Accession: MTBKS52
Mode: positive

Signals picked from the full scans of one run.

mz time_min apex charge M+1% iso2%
306.895 12.46 7.1e0 - - -
160.985 12.46 5.1e0 - - -
142.989 12.47 1.0e1 - - -
169.980 12.47 1.0e1 - - -
282.914 12.47 7.1e0 - - -
130.010 12.47 5.1e0 - - -
183.990 12.47 3.0e0 - - -
112.518 12.48 2.5e1 - - -
145.955 12.49 1.8e1 - - -
245.879 12.49 1.1e1 - - -
279.151 12.49 6.1e0 - - -
100.954 12.49 4.1e0 - - -
101.510 12.50 9.1e0 - - -
254.921 12.50 6.1e0 - - -
165.984 12.52 1.9e1 - - -
101.070 12.52 8.8e0 - - -
561.386 12.52 4.0e0 - - -
201.006 12.52 9.1e0 - - -
110.521 12.52 5.1e0 - - -
655.646 12.52 2.0e0 - - -
433.212 12.53 6.1e0 - - -
114.014 12.55 9.1e0 - - -
113.017 12.56 2.3e1 - - -
149.026 12.56 2.3e1 - - -
183.981 12.56 6.1e0 - - -
434.234 12.56 2.0e0 - - -
286.910 12.57 7.7e0 - - -
148.967 12.57 4.1e0 - - -
109.516 12.58 6.1e0 - - -
102.094 12.58 6.1e0 - - -
111.324 12.58 2.0e0 - - -
441.776 12.58 2.0e0 - - -
223.994 12.59 2.7e1 - - -
512.419 12.59 1.7e1 - - -
102.512 12.59 6.7e0 - - -
111.569 12.59 3.0e0 - - -
101.070 12.60 1.6e1 - - -
163.994 12.60 6.1e0 - - -
109.019 12.60 4.1e0 - - -
517.370 12.61 9.1e0 - - -
125.970 12.61 8.7e0 - - -
279.157 12.62 1.0e1 - - -
243.886 12.63 1.9e1 - - -
144.978 12.63 1.2e1 - - -
140.961 12.64 1.6e1 - - -
112.517 12.65 2.7e1 - - -
102.505 12.65 5.1e0 - - -
102.126 12.65 5.1e0 - - -
115.967 12.66 3.0e1 - - -
363.306 12.66 7.1e0 - - -
156.991 12.67 1.7e1 - - -
195.995 12.67 5.1e0 - - -
202.988 12.67 3.0e0 - - -
241.883 12.68 2.5e1 - - -
509.284 12.68 1.1e1 - - -
254.918 12.68 7.1e0 - - -
109.527 12.68 4.1e0 - - -
128.951 12.70 1.9e1 - - -
473.349 12.70 1.7e1 - - -
337.278 12.71 2.5e1 - - -
429.321 12.71 2.3e1 - - -
556.444 12.71 6.1e0 - - -
165.986 12.72 2.3e1 - - -
102.511 12.72 4.1e0 - - -
478.185 12.72 3.0e0 - - -
119.966 12.72 3.0e0 - - -
114.962 12.72 3.0e0 - - -
101.505 12.73 6.1e0 - - -
180.969 12.73 4.1e0 - - -
140.997 12.74 3.0e1 - - -
407.336 12.74 9.6e0 - - -
600.450 12.74 3.0e0 - - -
116.971 12.74 3.0e0 - - -
117.969 12.76 8.3e0 - - -
112.885 12.76 5.1e0 - - -
241.890 12.77 2.9e1 - - -
223.987 12.78 2.7e1 - - -
195.994 12.78 7.1e0 - - -
110.519 12.78 6.1e0 - - -
179.995 12.78 5.1e0 - - -
137.973 12.79 1.5e1 - - -
138.977 12.79 1.0e1 - - -
102.036 12.79 5.1e0 - - -
438.412 12.79 4.1e0 - - -
340.361 12.80 3.5e1 - - -
165.989 12.80 1.9e1 - - -
114.015 12.80 1.2e1 - - -
101.510 12.80 1.2e1 - - -
101.965 12.82 4.9e0 - - -
140.998 12.83 3.3e1 - - -
337.282 12.83 2.1e1 - - -
140.949 12.83 1.6e1 - - -
125.968 12.83 1.2e1 - - -
456.765 12.83 2.0e0 - - -
117.960 12.84 1.3e1 - - -
313.901 12.84 8.1e0 - - -
114.971 12.84 8.1e0 - - -
111.985 12.85 1.2e1 - - -
109.023 12.85 5.1e0 - - -
100.012 12.85 1.6e1 - - -
